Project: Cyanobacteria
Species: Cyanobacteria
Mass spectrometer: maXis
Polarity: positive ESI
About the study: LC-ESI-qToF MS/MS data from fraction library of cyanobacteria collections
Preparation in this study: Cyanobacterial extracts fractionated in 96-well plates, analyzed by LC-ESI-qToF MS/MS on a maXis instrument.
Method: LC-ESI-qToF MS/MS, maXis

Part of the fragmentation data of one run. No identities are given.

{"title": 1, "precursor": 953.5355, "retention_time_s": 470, "mz_array": [159.0428, 159.2035, 221.0471, 226.9583, 283.0629, 301.0617, 427.5079, 446.4386, 526.6588, 527.5078, 541.6530, 556.5666, 634.6386, 677.6234, 678.6244, 679.6236, 691.6634, 889.9897, 910.0245, 936.0636, 937.9756, 951.0605], "intensity_array": [280, 273, 300, 300, 320, 266, 253, 266, 286, 286, 266, 260, 273, 999, 679, 360, 266, 366, 260, 286, 506, 326]}

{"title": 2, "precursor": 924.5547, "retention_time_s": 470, "mz_array": [283.1768, 427.5086, 449.4957, 450.4995, 495.5113, 496.5150, 497.5127, 606.6390, 645.6164, 646.6243, 647.6071, 647.6453, 648.6522, 804.8786, 873.9806, 874.9924, 875.9910, 922.0090, 922.1240, 922.3161, 922.4859, 923.0117], "intensity_array": [22, 50, 125, 53, 317, 110, 30, 22, 117, 25, 45, 54, 23, 21, 58, 40, 46, 999, 25, 25, 178, 736]}

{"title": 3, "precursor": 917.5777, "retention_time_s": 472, "mz_array": [151.1208, 153.1369, 168.1628, 317.2421, 427.5136, 428.5165, 448.4936, 449.4966, 450.5075, 494.4919, 495.5090, 496.5197, 498.5452, 557.6190, 577.6049, 645.6230, 646.6218, 647.6232, 874.9818, 875.9955, 900.0029, 913.9668], "intensity_array": [119, 121, 117, 115, 286, 152, 111, 453, 182, 238, 999, 260, 117, 111, 137, 386, 119, 111, 204, 134, 197, 141]}

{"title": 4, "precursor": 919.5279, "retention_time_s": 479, "mz_array": [119.1438, 174.2273, 194.1900, 218.1158, 227.0711, 322.2236, 329.2911, 367.2203, 408.4042, 448.4936, 449.4921, 461.5074, 494.5058, 495.5061, 496.5091, 613.1758, 643.6074, 644.6093, 645.6147, 858.0313, 917.0224, 918.0259], "intensity_array": [134, 112, 108, 123, 205, 117, 130, 158, 121, 257, 179, 132, 999, 249, 216, 115, 671, 396, 212, 115, 128, 110]}

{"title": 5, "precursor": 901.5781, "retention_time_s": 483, "mz_array": [153.1319, 197.1273, 199.1456, 303.2451, 351.2725, 353.2709, 427.5084, 455.4975, 473.5146, 474.5227, 607.6229, 608.6223, 625.6458, 626.6484, 627.6354, 865.9840, 882.0065, 883.0078, 884.0081, 885.0156, 886.0131, 900.0149], "intensity_array": [124, 159, 238, 158, 331, 102, 88, 181, 999, 329, 358, 118, 220, 71, 100, 132, 83, 94, 148, 89, 109, 117]}

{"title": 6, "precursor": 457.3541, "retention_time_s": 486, "mz_array": [158.0291, 169.1997, 191.9677, 201.1201, 203.2343, 220.9985, 255.0553, 258.3017, 262.1323, 319.9130, 337.1901, 339.4161, 358.3159, 378.2357, 380.8756, 387.2300, 388.9750, 410.1646, 415.3613, 436.3246, 455.3851, 455.4347], "intensity_array": [750, 583, 736, 736, 971, 583, 805, 555, 652, 680, 555, 638, 680, 597, 777, 597, 555, 721, 555, 583, 902, 999]}

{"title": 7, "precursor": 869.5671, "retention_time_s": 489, "mz_array": [161.1761, 257.2921, 377.3449, 379.3637, 411.3961, 423.3633, 427.3979, 428.3972, 429.4109, 430.4158, 441.3787, 575.4527, 576.4518, 593.4648, 594.4691, 595.4737, 833.7535, 851.7598, 852.7711, 865.7405, 866.7540, 867.7644], "intensity_array": [270, 376, 558, 347, 418, 470, 999, 299, 814, 304, 752, 333, 356, 621, 373, 350, 359, 766, 569, 276, 373, 453]}

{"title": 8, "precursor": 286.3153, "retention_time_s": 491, "mz_array": [121.0033, 159.0065, 164.1452, 217.1740, 220.1709, 223.7621, 239.1990], "intensity_array": [760, 825, 803, 825, 999, 847, 977]}

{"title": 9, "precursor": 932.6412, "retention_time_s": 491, "mz_array": [109.1269, 119.1145, 190.2150, 191.2404, 227.2654, 257.2933, 260.3032, 273.2930, 295.2032, 376.4099, 379.3670, 423.3476, 428.3901, 441.4021, 465.3438, 705.1547, 869.7786, 871.7445, 889.7493, 891.8798, 893.8177, 894.8016], "intensity_array": [278, 256, 267, 283, 278, 475, 294, 347, 278, 267, 342, 385, 267, 305, 267, 289, 481, 262, 283, 256, 999, 539]}

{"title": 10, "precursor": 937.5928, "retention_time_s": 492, "mz_array": [227.0678, 280.3161, 290.3230, 421.4877, 449.4907, 471.5612, 473.5205, 485.0096, 495.5699, 496.5732, 595.6514, 723.1973, 814.6497, 871.0148, 892.9844, 894.0430, 895.0478, 896.0457, 897.0343, 918.4887, 934.0135, 936.0457], "intensity_array": [514, 193, 210, 341, 267, 358, 374, 210, 288, 193, 197, 197, 206, 649, 234, 374, 308, 255, 193, 218, 280, 999]}

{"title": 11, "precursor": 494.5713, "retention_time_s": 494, "mz_array": [100.0141, 103.1077, 129.0318, 181.0478, 207.1055, 217.1544, 221.0499, 227.0782, 230.2451, 289.0709, 290.0757, 309.0866, 357.0985, 378.4568, 408.2251, 409.4850, 413.4848, 425.1212, 425.2810, 476.5104, 486.5412, 493.0628], "intensity_array": [455, 425, 574, 494, 435, 415, 445, 465, 465, 999, 445, 405, 494, 484, 405, 712, 465, 415, 415, 415, 415, 475]}

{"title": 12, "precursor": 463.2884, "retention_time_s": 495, "mz_array": [107.1368, 127.0316, 191.1991, 204.2136, 229.1590, 236.2743, 296.3481, 299.0926, 393.4155, 422.5105, 427.6822, 428.9635, 443.3608, 446.4976, 461.0213, 461.4788], "intensity_array": [428, 637, 527, 571, 406, 472, 428, 406, 999, 538, 417, 450, 483, 494, 692, 527]}
